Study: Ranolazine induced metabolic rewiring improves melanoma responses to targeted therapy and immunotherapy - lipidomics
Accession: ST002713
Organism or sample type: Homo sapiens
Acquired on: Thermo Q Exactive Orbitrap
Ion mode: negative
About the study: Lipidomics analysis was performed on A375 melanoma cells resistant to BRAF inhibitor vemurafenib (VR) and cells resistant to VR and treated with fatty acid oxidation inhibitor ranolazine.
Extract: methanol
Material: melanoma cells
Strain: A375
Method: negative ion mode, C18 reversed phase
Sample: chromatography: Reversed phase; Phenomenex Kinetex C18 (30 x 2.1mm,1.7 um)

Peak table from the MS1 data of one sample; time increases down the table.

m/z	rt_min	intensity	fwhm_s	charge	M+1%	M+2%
313.0788	1.81	5.7e4	5	-	-	-
412.3181	1.81	1.7e4	4	-	-	-
433.2445	1.81	1.2e4	31	-	-	-
443.2652	1.81	1.0e4	38	-	-	-
367.2127	1.81	9.9e3	3	-	-	-
439.3068	1.81	8.2e3	3	-	-	-
383.2079	1.81	7.8e3	4	-	-	-
267.1968	1.82	1.6e5	17	1	17	-
297.0473	1.82	3.8e4	9	-	-	-
193.0865	1.82	1.2e4	55	-	-	-
357.2649	1.82	1.1e4	15	-	-	-
569.2739	1.82	1.0e4	4	-	-	-
165.0548	1.82	8.9e3	5	-	-	-
195.9053	1.82	7.6e3	3	-	-	-
355.2493	1.82	2.7e4	20	-	-	-
568.2679	1.82	1.7e4	5	-	-	-
421.2815	1.82	1.3e4	4	-	-	-
183.0112	1.82	1.2e4	3	-	-	-
261.1346	1.82	8.6e3	4	-	-	-
427.2339	1.82	8.1e3	3	-	-	-
186.1573	1.83	3.3e4	63	-	-	-
396.1464	1.83	3.1e4	4	-	-	-
393.1721	1.83	1.9e4	4	-	-	-
374.1400	1.83	1.5e4	5	-	-	-
162.0594	1.83	1.3e4	3	-	-	-
314.0784	1.83	1.1e4	3	-	-	-
471.2964	1.83	8.7e3	2	-	-	-
425.3276	1.83	8.0e3	3	-	-	-
187.0092	1.83	7.7e3	3	-	-	-
619.2895	1.84	7.8e4	4	1	35	-
293.2125	1.84	3.2e4	12	-	-	-
163.0755	1.84	9.0e3	6	-	-	-
148.9692	1.84	9.0e3	3	-	-	-
441.2529	1.85	1.1e5	3	1	22	-
233.1545	1.85	6.4e4	5	1	20	-
508.6732	1.85	1.8e4	5	-	-	-
291.2003	1.85	1.3e4	9	-	-	-
209.1543	1.85	9.9e3	12	-	-	-
485.2792	1.86	6.3e4	3	1	27	-
529.3048	1.86	3.5e4	4	1	28	-
617.3568	1.86	1.2e4	4	-	-	-
219.8750	1.86	8.9e3	4	-	-	-
346.2600	1.86	2.2e4	12	-	-	-
291.1607	1.86	1.7e4	2	-	-	-
445.2083	1.86	1.1e4	5	-	-	-
342.2287	1.86	1.1e4	5	-	-	-
161.9127	1.87	4.7e4	94	-	-	-
573.3307	1.87	2.3e4	4	-	-	-
247.1704	1.87	1.3e4	4	-	-	-
247.8923	1.87	9.3e3	3	-	-	-
151.0866	1.87	9.2e3	4	-	-	-
190.9854	1.87	8.8e3	2	-	-	-
417.2856	1.87	7.3e3	2	-	-	-
152.0344	1.88	9.8e3	58	-	-	-
216.1238	1.88	9.6e3	9	-	-	-
222.9518	1.88	9.1e3	3	-	-	-
257.2123	1.88	2.6e4	42	-	-	-
555.2728	1.88	2.3e4	3	-	-	-
374.2914	1.88	1.2e4	2	-	-	-
367.2491	1.88	1.0e4	5	-	-	-
339.1816	1.88	9.8e3	7	-	-	-
361.2236	1.88	9.5e3	7	-	-	-
269.2267	1.88	9.2e3	3	-	-	-
182.8609	1.88	8.7e3	3	-	-	-
179.8595	1.88	8.1e3	4	-	-	-
167.1069	1.88	7.7e3	4	-	-	-
269.1973	1.89	1.2e4	9	-	-	-
385.2235	1.89	1.2e4	33	-	-	-
429.2495	1.89	1.0e4	9	-	-	-
461.2759	1.89	9.4e3	5	-	-	-
228.1684	1.89	9.2e3	4	-	-	-
593.1224	1.89	9.2e3	3	-	-	-
232.0613	1.89	8.4e3	2	-	-	-
477.2704	1.89	8.0e3	2	-	-	-
267.1602	1.89	7.8e3	3	-	-	-
285.2437	1.90	6.4e4	12	1	20	-
701.3334	1.90	1.6e4	5	-	-	-
519.2969	1.90	1.3e4	6	-	-	-
570.2830	1.90	1.2e4	2	-	-	-
445.2963	1.90	1.2e4	3	-	-	-
459.2251	1.90	1.2e4	7	-	-	-
401.2547	1.90	1.2e4	15	-	-	-
323.1901	1.90	2.5e4	4	-	-	-
200.1368	1.90	9.2e3	6	-	-	-
434.2367	1.91	1.6e4	2	-	-	-
235.1338	1.91	1.1e4	71	-	-	-
429.3337	1.92	6.6e4	4	1	25	-
421.2266	1.92	3.2e4	4	-	-	-
451.1512	1.92	2.7e4	4	-	-	-
413.2912	1.92	1.8e4	33	-	-	-
386.2372	1.92	1.7e4	3	-	-	-
337.2379	1.92	1.3e4	36	-	-	-
439.3066	1.92	8.5e3	3	-	-	-
191.1282	1.93	1.4e5	1	-	-	-
351.2158	1.93	2.1e4	11	-	-	-
410.2373	1.93	1.9e4	2	-	-	-
141.0546	1.93	1.9e4	11	-	-	-
231.1238	1.93	1.6e4	6	-	-	-
305.1608	1.93	1.6e4	3	-	-	-
169.0498	1.93	1.5e4	14	-	-	-
127.0388	1.93	1.5e4	48	-	-	-
275.1139	1.93	1.3e4	3	-	-	-
170.0815	1.93	1.2e4	7	-	-	-
154.0500	1.93	1.2e4	2	-	-	-
172.0971	1.93	1.1e4	3	-	-	-
156.0657	1.93	1.1e4	4	-	-	-
403.2338	1.93	1.0e4	5	-	-	-
139.0390	1.93	1.0e4	14	-	-	-
378.1570	1.93	1.5e4	3	-	-	-
328.2577	1.93	1.2e4	14	-	-	-
221.1544	1.93	1.0e4	14	-	-	-
526.3154	1.94	9.1e4	4	1	26	-
374.3278	1.94	5.8e4	4	1	21	-
337.1849	1.94	1.7e4	9	-	-	-
367.2157	1.95	2.3e4	5	-	-	-
201.8585	1.95	1.9e4	73	-	-	-
515.6811	1.95	8.0e4	3	2	54	-
281.2125	1.96	4.6e4	15	-	-	-
410.1620	1.96	3.9e4	4	1	31	-
498.2630	1.96	3.9e4	7	-	-	-
407.1875	1.96	3.1e4	3	-	-	-
339.2541	1.96	2.3e4	32	-	-	-
147.7881	1.96	1.9e4	3	-	-	-
411.2408	1.96	1.7e4	11	-	-	-
455.2664	1.96	1.3e4	12	-	-	-
183.0112	1.96	1.2e4	3	-	-	-
218.8763	1.96	9.3e3	10	-	-	-
255.2467	1.97	1.7e4	16	-	-	-
176.8582	1.97	1.1e4	15	-	-	-
399.3116	1.97	8.0e3	4	-	-	-
182.9496	1.97	8.0e3	2	-	-	-
196.8943	1.97	7.8e3	3	-	-	-
611.0374	1.97	3.5e4	2	-	-	-
571.2899	1.97	3.5e4	3	1	33	-
297.2072	1.97	1.4e4	53	-	-	-
132.8990	1.97	1.2e4	17	-	-	-
331.2129	1.97	1.2e4	6	-	-	-
332.2809	1.97	1.1e4	2	-	-	-
417.2497	1.97	1.1e4	21	-	-	-
146.8624	1.97	9.5e3	2	-	-	-
387.2395	1.97	9.3e3	8	-	-	-
223.1701	1.97	9.0e3	3	-	-	-
513.3430	1.97	8.9e3	3	-	-	-
528.6890	1.98	2.6e4	3	2	50	-
496.2683	1.98	2.2e4	3	1	41	-
621.3051	1.98	1.9e4	9	-	-	-
357.2649	1.98	1.0e4	8	-	-	-
522.2840	1.99	1.2e5	5	1	34	-
369.3013	1.99	1.0e4	6	-	-	-
475.2914	1.99	9.7e3	3	-	-	-
200.8584	1.99	7.5e4	75	-	-	-
404.2737	1.99	1.5e4	24	-	-	-
499.2680	1.99	1.4e4	3	-	-	-
761.3909	1.99	1.4e4	3	-	-	-
501.2708	1.99	1.2e4	37	-	-	-
499.2925	1.99	1.1e4	6	-	-	-
247.8924	1.99	1.0e4	10	-	-	-
367.2489	1.99	9.7e3	9	-	-	-
511.3253	1.99	9.6e3	3	-	-	-
467.3379	1.99	9.6e3	8	-	-	-
441.2858	1.99	9.0e3	8	-	-	-
152.0343	1.99	8.8e3	5	-	-	-
378.2418	2.00	3.7e4	4	1	34	-
567.2980	2.00	1.6e4	8	-	-	-
441.3587	2.00	1.5e4	7	-	-	-
152.0707	2.00	1.0e4	9	-	-	-
211.1699	2.01	3.1e4	40	-	-	-
362.2370	2.01	1.8e4	2	-	-	-
281.1747	2.01	1.5e4	15	-	-	-
391.1979	2.01	1.2e4	36	-	-	-
395.3170	2.01	1.0e4	5	-	-	-
510.3203	2.01	2.5e4	4	-	-	-
451.2675	2.01	1.8e4	6	-	-	-
483.2740	2.01	1.3e4	4	-	-	-
552.3311	2.02	1.0e5	8	1	35	-
597.3053	2.02	9.9e4	6	1	30	-
333.2286	2.02	9.4e4	3	1	18	-
150.0663	2.02	1.3e4	9	-	-	-
219.0069	2.02	9.4e3	5	-	-	-
221.1544	2.03	2.4e4	6	-	-	-
183.0041	2.03	1.6e4	49	-	-	-
499.3281	2.03	1.2e4	4	-	-	-
478.2937	2.03	1.1e4	4	-	-	-
251.1289	2.03	1.0e4	3	-	-	-
355.2131	2.03	9.9e3	2	-	-	-
369.1557	2.03	9.9e3	5	-	-	-
209.1179	2.03	1.2e4	10	-	-	-
250.1449	2.04	6.4e4	4	-	-	-
509.2887	2.04	3.9e4	4	-	-	-
369.2649	2.04	2.1e4	34	-	-	-
483.3331	2.04	1.4e4	15	-	-	-
365.2697	2.04	1.2e4	14	-	-	-
297.1710	2.04	1.1e4	12	-	-	-
169.0974	2.04	9.0e3	4	-	-	-
239.0672	2.04	8.6e3	4	-	-	-
307.1950	2.05	7.1e4	4	1	17	-
450.2630	2.05	6.9e4	7	-	-	-
626.3481	2.05	2.0e4	4	-	-	-
153.1023	2.05	1.4e4	16	-	-	-
237.1495	2.05	1.0e4	5	-	-	-
403.2704	2.06	5.9e4	21	-	-	-
409.2363	2.06	5.1e4	4	1	24	-
593.0267	2.06	1.7e4	2	-	-	-
388.2531	2.07	1.1e5	3	1	26	-
578.3467	2.07	4.8e4	7	1	33	-
602.3464	2.07	3.2e4	5	-	-	-
425.2911	2.07	1.2e4	21	-	-	-
311.2957	2.07	1.1e4	5	-	-	-
137.8907	2.07	1.0e4	6	-	-	-
297.2356	2.07	9.8e3	2	-	-	-
408.2520	2.07	2.6e4	3	-	-	-
424.1779	2.07	2.4e4	3	-	-	-
449.3123	2.07	1.7e4	3	-	-	-
136.0554	2.07	1.3e4	2	-	-	-
397.2594	2.07	9.4e3	4	-	-	-
425.2581	2.08	9.1e4	3	1	19	-
469.2839	2.08	5.3e4	3	1	23	-
407.2202	2.08	4.0e4	4	-	-	-
321.2201	2.08	3.6e4	5	-	-	-
358.2424	2.08	2.6e4	3	-	-	-
557.3349	2.08	2.2e4	5	-	-	-
540.3316	2.08	2.1e4	2	-	-	-
415.2707	2.08	2.0e4	10	-	-	-
421.2040	2.08	1.7e4	4	-	-	-
345.1922	2.08	1.2e4	7	-	-	-
285.0983	2.08	1.1e4	6	-	-	-
513.3098	2.09	2.7e4	3	-	-	-
433.2447	2.09	1.1e4	6	-	-	-
169.0498	2.09	1.0e4	4	-	-	-
633.3075	2.09	1.4e4	2	-	-	-
401.2545	2.09	1.2e4	17	-	-	-
146.8624	2.09	1.2e4	8	-	-	-
517.3017	2.09	1.2e4	5	-	-	-
373.0454	2.09	9.8e3	4	-	-	-
342.2735	2.10	1.2e4	2	-	-	-
371.2441	2.10	1.2e4	3	-	-	-
497.3491	2.10	1.1e4	2	-	-	-
615.2981	2.10	9.2e3	3	-	-	-
471.2238	2.10	8.1e3	3	-	-	-
165.0400	2.11	6.9e4	4	-	-	-
1395.7491	2.11	3.7e4	2	3	146	-
435.2511	2.11	3.4e4	3	-	-	-
376.3072	2.11	1.6e4	3	-	-	-
475.2912	2.11	1.0e4	6	-	-	-
200.1367	2.11	9.9e3	3	-	-	-
524.3360	2.11	8.3e4	4	1	32	-
149.0085	2.11	4.6e4	4	-	-	-
314.2422	2.11	1.8e4	23	-	-	-
628.3620	2.11	1.4e4	4	-	-	-
477.2831	2.11	1.1e4	4	-	-	-
487.2551	2.12	1.2e4	54	-	-	-
144.0656	2.12	1.1e4	10	-	-	-
203.0920	2.12	1.1e4	3	-	-	-
419.3021	2.13	1.2e4	7	-	-	-
291.1967	2.13	1.0e4	2	-	-	-
170.0814	2.13	9.9e3	9	-	-	-
476.2784	2.13	6.0e4	8	-	-	-
417.2863	2.13	4.0e4	6	-	-	-
351.2217	2.13	3.8e4	3	-	-	-
223.1337	2.13	1.5e4	86	-	-	-
144.0736	2.13	1.3e4	101	-	-	-
373.2963	2.13	1.2e4	5	-	-	-
158.0813	2.13	1.0e4	5	-	-	-
371.2804	2.14	3.2e4	10	-	-	-
325.1657	2.14	1.0e4	2	-	-	-
525.3801	2.14	1.0e4	3	-	-	-
566.3466	2.15	3.4e4	3	-	-	-
473.2758	2.15	1.4e4	46	-	-	-
503.2866	2.15	1.3e4	19	-	-	-
426.3314	2.15	1.2e4	3	-	-	-
373.2234	2.15	1.2e4	29	-	-	-
321.2108	2.16	1.5e5	3	1	15	-
441.3227	2.16	1.8e4	33	-	-	-
429.2860	2.16	4.0e4	14	-	-	-
329.1972	2.16	1.7e4	29	-	-	-
357.2649	2.16	1.3e4	7	-	-	-
447.1344	2.16	1.3e4	10	-	-	-
604.3620	2.16	1.2e4	2	-	-	-
549.3674	2.17	3.8e4	3	-	-	-
395.2469	2.17	3.3e4	4	-	-	-
422.2681	2.17	2.2e4	6	-	-	-
255.2468	2.17	1.6e4	4	-	-	-
464.2786	2.18	2.7e4	6	-	-	-
355.2127	2.18	1.3e4	9	-	-	-
146.8624	2.18	1.1e4	2	-	-	-
527.3587	2.18	1.1e4	3	-	-	-
313.2751	2.18	7.5e4	5	1	22	-
353.2160	2.18	3.0e4	4	-	-	-
439.2728	2.18	2.1e4	8	-	-	-
483.2988	2.18	1.7e4	4	-	-	-
571.3492	2.18	1.6e4	10	-	-	-
383.2444	2.18	1.1e4	4	-	-	-
517.2656	2.18	1.1e4	17	-	-	-
211.1084	2.18	1.1e4	8	-	-	-
238.9126	2.18	1.0e4	5	-	-	-
285.0983	2.18	9.8e3	3	-	-	-
137.0233	2.18	9.2e3	4	-	-	-
457.3657	2.19	4.7e4	4	-	-	-
409.2961	2.19	1.5e4	15	-	-	-
179.6177	2.19	1.3e4	4	-	-	-
313.2025	2.19	1.2e4	60	-	-	-
373.1508	2.19	1.0e4	6	-	-	-
557.3196	2.20	2.2e4	2	-	-	-
451.3431	2.20	1.5e4	6	-	-	-
150.0662	2.20	1.4e4	4	-	-	-
447.2988	2.20	1.2e4	2	-	-	-
305.1609	2.20	1.2e4	9	-	-	-
477.2701	2.20	1.1e4	2	-	-	-
219.8750	2.20	1.0e4	3	-	-	-
480.3097	2.21	8.4e4	3	1	35	-
359.2443	2.21	6.4e4	4	-	-	-
595.3192	2.21	3.1e4	3	-	-	-
540.3313	2.21	3.1e4	3	1	41	-
379.2467	2.21	2.7e4	7	-	-	-
636.3495	2.21	1.7e4	3	-	-	-
321.2435	2.21	1.6e4	11	-	-	-
402.3593	2.21	1.5e4	2	-	-	-
429.2497	2.21	1.4e4	15	-	-	-
325.1662	2.21	1.4e4	4	-	-	-
403.2342	2.21	1.1e4	12	-	-	-
453.3224	2.21	1.0e4	7	-	-	-
466.3305	2.21	4.2e4	2	1	45	-
309.2438	2.21	1.5e4	24	-	-	-
390.2688	2.22	4.6e4	3	-	-	-
450.2729	2.22	2.8e4	3	-	-	-
232.9753	2.22	2.3e4	4	-	-	-
383.3283	2.22	1.8e4	2	-	-	-
373.2599	2.22	1.2e4	2	-	-	-
193.0864	2.22	1.2e4	23	-	-	-
637.3965	2.23	3.4e4	3	1	55	-
502.2951	2.23	3.2e4	8	-	-	-
557.2774	2.23	2.4e4	3	-	-	-
664.4201	2.23	2.0e4	2	-	-	-
750.4075	2.23	2.0e4	2	-	-	-
483.4059	2.23	1.6e4	9	-	-	-
329.1246	2.23	1.1e4	7	-	-	-
497.3489	2.23	1.1e4	8	-	-	-
687.4123	2.24	3.9e4	3	1	33	-
365.2371	2.24	2.9e4	2	-	-	-
621.3336	2.24	1.8e4	3	-	-	-
371.2441	2.24	1.1e4	2	-	-	-
345.2285	2.24	9.2e4	4	1	23	-
520.3858	2.24	2.8e4	5	-	-	-
411.2389	2.24	1.4e4	3	-	-	-
461.3123	2.24	1.4e4	2	-	-	-
186.1210	2.24	1.2e4	6	-	-	-
172.0972	2.24	1.1e4	3	-	-	-
191.1282	2.25	5.1e4	4	-	-	-
231.1236	2.25	1.5e4	10	-	-	-
151.0755	2.25	1.3e4	51	-	-	-
228.1604	2.25	1.2e4	2	-	-	-
158.0813	2.25	1.1e4	2	-	-	-
583.3350	2.26	1.9e4	5	-	-	-
617.3131	2.26	1.5e4	2	-	-	-
506.3250	2.26	4.2e4	6	1	35	-
567.3779	2.26	1.9e4	2	-	-	-
209.1542	2.26	1.1e4	8	-	-	-
214.1445	2.26	1.1e4	3	-	-	-
353.2164	2.26	1.1e4	2	-	-	-
437.2669	2.27	1.6e4	2	-	-	-
381.3015	2.27	1.3e4	21	-	-	-
549.3663	2.27	1.2e4	2	-	-	-
538.3518	2.28	1.2e5	4	1	33	-
492.3463	2.28	9.6e4	5	1	31	-
200.1288	2.28	1.8e4	3	-	-	-
409.2622	2.28	1.7e4	3	-	-	-
525.3804	2.28	1.3e4	6	-	-	-
251.2017	2.28	4.2e4	10	-	-	-
409.3440	2.28	3.0e4	3	-	-	-
451.3432	2.28	1.5e4	5	-	-	-
563.2715	2.28	1.4e4	2	-	-	-
347.2441	2.29	1.3e5	3	1	15	-
186.1129	2.29	4.2e4	3	-	-	-
299.2018	2.29	4.0e4	4	-	-	-
489.2703	2.29	1.6e4	33	-	-	-
343.2491	2.29	1.5e4	52	-	-	-
389.2185	2.29	1.4e4	34	-	-	-
423.3121	2.29	1.4e4	7	-	-	-
425.2911	2.29	1.4e4	4	-	-	-
405.2135	2.29	1.3e4	10	-	-	-
170.1178	2.29	1.2e4	13	-	-	-
297.1711	2.29	1.2e4	6	-	-	-
237.1496	2.29	1.1e4	5	-	-	-
156.0657	2.29	1.1e4	5	-	-	-
540.3678	2.30	1.3e5	3	1	33	-
427.1601	2.30	7.9e4	3	1	27	-
311.2595	2.30	7.7e4	20	-	-	-
129.0909	2.30	6.4e4	163	-	-	-
401.1639	2.30	5.7e4	3	1	33	-
215.1285	2.30	5.4e4	5	-	-	-
337.2154	2.30	3.5e4	2	-	-	-
528.3099	2.30	3.1e4	5	-	-	-
325.1662	2.30	1.6e4	6	-	-	-
525.4165	2.30	1.6e4	8	-	-	-
143.9904	2.30	1.5e4	5	-	-	-
193.0864	2.30	1.5e4	6	-	-	-
512.1381	2.30	1.5e4	2	-	-	-
481.3533	2.30	1.4e4	15	-	-	-
403.2340	2.30	1.2e4	2	-	-	-
411.3119	2.31	2.8e4	19	-	-	-
